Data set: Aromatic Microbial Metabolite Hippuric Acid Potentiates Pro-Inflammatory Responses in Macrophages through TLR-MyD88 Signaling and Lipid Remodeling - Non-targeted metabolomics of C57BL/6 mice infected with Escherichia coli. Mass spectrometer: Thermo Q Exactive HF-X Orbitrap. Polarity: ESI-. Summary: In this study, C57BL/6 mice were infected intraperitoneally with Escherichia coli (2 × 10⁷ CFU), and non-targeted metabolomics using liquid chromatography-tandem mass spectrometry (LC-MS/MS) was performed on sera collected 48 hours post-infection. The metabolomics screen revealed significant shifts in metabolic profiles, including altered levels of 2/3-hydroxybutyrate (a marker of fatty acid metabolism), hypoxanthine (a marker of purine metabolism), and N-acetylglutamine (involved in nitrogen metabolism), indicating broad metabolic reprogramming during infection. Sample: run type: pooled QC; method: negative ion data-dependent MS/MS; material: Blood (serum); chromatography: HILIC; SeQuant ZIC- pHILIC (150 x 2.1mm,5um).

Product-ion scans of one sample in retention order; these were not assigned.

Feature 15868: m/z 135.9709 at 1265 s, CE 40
# m/z  RA %
51.9218  22
85.9726  25
109.9420  70
135.9710  100

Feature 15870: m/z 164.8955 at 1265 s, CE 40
# m/z  RA %
74.9907  7
77.0792  2
91.0221  3
93.0013  3
121.0294  31
135.8958  2
136.0523  4
147.8924  5
149.0096  61
164.8957  100

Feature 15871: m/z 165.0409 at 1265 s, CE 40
# m/z  RA %
74.9906  8
91.0219  7
93.0013  4
121.0294  45
136.0529  4
147.8927  6
149.0094  100
165.0412  20

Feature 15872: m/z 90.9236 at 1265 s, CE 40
# m/z  RA %
59.9671  7
74.9908  100
90.9236  11

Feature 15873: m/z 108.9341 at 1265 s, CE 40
# m/z  RA %
51.3383  28
63.7878  25
65.9212  26
90.9235  100

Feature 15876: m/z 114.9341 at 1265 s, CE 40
# m/z  RA %
97.9313  32
107.0611  2
114.9340  100

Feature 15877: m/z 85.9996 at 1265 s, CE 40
# m/z  RA %
67.3633  6
73.2465  5
85.9996  100

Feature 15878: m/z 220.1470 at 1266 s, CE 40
# m/z  RA %
55.0364  1
55.0389  1
55.0443  1
55.0468  1
116.9287  2
148.0531  7
187.8533  1
205.1236  29
220.1474  100

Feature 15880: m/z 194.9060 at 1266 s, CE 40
# m/z  RA %
79.0187  5
107.0141  7
116.9285  4
117.9289  9
125.0244  9
135.0091  31
153.0196  12
160.8929  6
177.8953  94
178.9034  11
181.0018  100

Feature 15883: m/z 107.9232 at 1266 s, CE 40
# m/z  RA %
51.9941  10
58.0203  9
58.0447  11
74.0507  11
90.9238  13
96.8718  12
99.9259  100

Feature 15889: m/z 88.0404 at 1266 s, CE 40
# m/z  RA %
64.1751  27
64.8938  28
68.6465  26
88.0405  100

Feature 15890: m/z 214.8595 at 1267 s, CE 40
# m/z  RA %
90.9241  4
114.9340  33
116.9286  34
172.1994  4
197.8567  100
214.8596  54

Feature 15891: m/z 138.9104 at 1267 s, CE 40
# m/z  RA %
53.0209  8
115.9207  100
138.9106  60

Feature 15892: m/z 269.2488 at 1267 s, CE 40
# m/z  RA %
54.0431  3
269.2485  100

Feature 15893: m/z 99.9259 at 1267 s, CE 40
# m/z  RA %
57.3289  4
58.0118  4
85.1364  5
99.9258  100

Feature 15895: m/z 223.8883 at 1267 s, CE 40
# m/z  RA %
61.9883  100
129.9668  6
146.8693  5
180.7995  6

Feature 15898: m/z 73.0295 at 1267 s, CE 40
# m/z  RA %
55.6112  2
73.0295  100

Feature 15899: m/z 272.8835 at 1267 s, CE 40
# m/z  RA %
61.9882  8
116.9285  100
236.8623  3
272.8835  33

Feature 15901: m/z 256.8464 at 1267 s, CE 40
# m/z  RA %
99.9259  5
116.9285  100
156.8949  4

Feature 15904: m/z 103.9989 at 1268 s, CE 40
# m/z  RA %
56.8711  95
57.0162  88
79.8555  100
92.7227  93

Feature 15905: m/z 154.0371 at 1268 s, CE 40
# m/z  RA %
61.9883  39
85.0042  59
88.0006  44
98.9490  10
107.9265  12
127.0262  100
154.0383  17

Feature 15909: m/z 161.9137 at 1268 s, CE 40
# m/z  RA %
115.9207  100
161.9138  16

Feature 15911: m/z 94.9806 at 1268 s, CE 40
# m/z  RA %
51.7359  3
68.0026  3
77.9696  100
79.3819  3
80.3391  4

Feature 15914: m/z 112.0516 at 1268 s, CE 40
# m/z  RA %
51.1737  13
68.9960  12
73.2431  11
98.8191  16
102.1824  12
103.0025  14
112.0516  100

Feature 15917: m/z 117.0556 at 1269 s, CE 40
# m/z  RA %
99.9258  100

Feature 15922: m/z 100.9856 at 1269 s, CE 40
# m/z  RA %
56.9956  100
83.8720  60

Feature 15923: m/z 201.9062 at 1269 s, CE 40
# m/z  RA %
99.9257  4
116.9285  100

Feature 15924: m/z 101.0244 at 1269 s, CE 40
# m/z  RA %
56.9955  100
60.0214  76

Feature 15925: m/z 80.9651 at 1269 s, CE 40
# m/z  RA %
78.9591  7
80.9652  100

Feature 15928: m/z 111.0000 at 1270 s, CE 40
# m/z  RA %
65.9984  59
72.0238  17
94.9091  15
111.0000  100

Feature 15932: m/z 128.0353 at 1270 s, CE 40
# m/z  RA %
55.1348  36
68.8596  45
76.0710  46
128.0352  100

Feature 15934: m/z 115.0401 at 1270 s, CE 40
# m/z  RA %
97.9314  100

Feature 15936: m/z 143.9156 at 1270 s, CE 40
# m/z  RA %
99.9260  100
136.1374  25

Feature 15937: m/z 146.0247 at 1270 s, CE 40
# m/z  RA %
56.9382  17
80.1282  19
139.7628  19
142.8542  17
146.0248  100

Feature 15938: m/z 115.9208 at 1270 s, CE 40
# m/z  RA %
50.9418  8
99.9260  45
103.9335  8
115.9205  100

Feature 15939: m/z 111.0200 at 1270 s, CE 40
# m/z  RA %
65.9984  100
71.8910  32
111.0199  76

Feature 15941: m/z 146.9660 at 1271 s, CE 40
# m/z  RA %
51.9355  11
53.7863  11
54.7159  11
56.1043  11
61.9882  100
68.0206  10

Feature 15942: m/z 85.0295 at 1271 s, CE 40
# m/z  RA %
64.8235  23
74.7848  19
79.6148  20
85.0295  100

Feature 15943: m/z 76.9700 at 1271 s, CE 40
# m/z  RA %
59.9671  3
59.9852  1
76.9700  100

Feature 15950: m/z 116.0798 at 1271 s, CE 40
# m/z  RA %
76.6316  5
76.8111  4
99.9259  100

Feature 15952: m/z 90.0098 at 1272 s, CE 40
# m/z  RA %
52.4398  1
72.2842  1
88.0260  1
90.0097  100

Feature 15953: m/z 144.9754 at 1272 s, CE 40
# m/z  RA %
50.1119  92
62.1031  98
81.8831  100
85.8588  97
120.3749  99

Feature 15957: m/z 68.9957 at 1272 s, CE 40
# m/z  RA %
65.4842  7
68.9957  100

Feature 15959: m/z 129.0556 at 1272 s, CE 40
# m/z  RA %
52.2696  100
55.8437  91
72.7471  90
77.6381  86

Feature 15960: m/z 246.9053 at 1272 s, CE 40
# m/z  RA %
173.2251  4
231.1720  5
246.9057  100

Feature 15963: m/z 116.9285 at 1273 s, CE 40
# m/z  RA %
100.9258  100

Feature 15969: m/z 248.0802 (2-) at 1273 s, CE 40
# m/z  RA %
50.0975  4
61.9878  16
149.6892  4
162.2863  5
176.9932  7
177.4966  5
184.0018  94
184.5034  16
248.0804  100

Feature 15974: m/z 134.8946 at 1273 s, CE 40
# m/z  RA %
81.9917  4
90.9237  5
99.9262  6
107.0506  4
134.8947  100

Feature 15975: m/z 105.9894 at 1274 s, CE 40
# m/z  RA %
51.3956  17
55.6524  18
59.9963  72
75.0471  21
78.9591  100

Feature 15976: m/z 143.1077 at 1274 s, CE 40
# m/z  RA %
71.1580  37
79.8241  37
94.6990  39
99.9258  100
118.1392  36

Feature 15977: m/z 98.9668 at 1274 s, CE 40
# m/z  RA %
61.1051  100

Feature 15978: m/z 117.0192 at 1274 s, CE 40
# m/z  RA %
99.9258  100

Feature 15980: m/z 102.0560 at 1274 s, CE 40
# m/z  RA %
57.0538  45
61.9882  71
73.0295  52
75.9018  50
102.0561  100

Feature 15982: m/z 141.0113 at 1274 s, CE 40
# m/z  RA %
69.6212  36
99.3370  38
101.2021  33
119.0356  42
141.0110  100

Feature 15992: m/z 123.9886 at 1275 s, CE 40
# m/z  RA %
60.0285  70
80.9747  100
114.8393  82

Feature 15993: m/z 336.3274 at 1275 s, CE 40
# m/z  RA %
151.8065  21
151.8203  18
274.8814  30
318.8868  20
336.3265  100

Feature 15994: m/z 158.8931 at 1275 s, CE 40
# m/z  RA %
59.0138  4
62.9763  3
69.9439  2
71.0499  3
78.9591  4
92.9959  6
113.0970  4
115.0763  5
120.0396  3
133.9811  3
141.8904  7
158.8931  100

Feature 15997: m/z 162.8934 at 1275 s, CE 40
# m/z  RA %
56.9953  3
61.9882  2
101.0246  2
115.9209  1
116.9208  36
118.9928  1
122.9672  1
133.0659  8
145.8899  6
147.0302  1
147.0817  2
162.8935  100

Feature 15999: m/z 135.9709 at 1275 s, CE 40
# m/z  RA %
109.9418  42
135.9709  100

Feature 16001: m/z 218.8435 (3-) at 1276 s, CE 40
# m/z  RA %
54.7929  24
54.7963  23
116.9285  24
118.9182  18
186.8538  100
201.8502  75
204.8643  51

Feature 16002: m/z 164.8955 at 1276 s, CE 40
# m/z  RA %
74.9906  7
91.0219  3
93.0342  2
121.0294  28
136.0522  3
137.0245  3
147.8927  6
149.0095  63
150.0324  3
164.8956  100

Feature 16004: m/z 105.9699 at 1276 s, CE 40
# m/z  RA %
50.9890  25
59.9963  100
78.9588  96
83.0597  25
86.0597  23

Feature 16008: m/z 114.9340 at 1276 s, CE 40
# m/z  RA %
51.6794  2
53.7448  1
57.8325  2
63.2572  2
70.5592  1
86.7247  2
96.5270  1
97.9313  30
114.9340  100
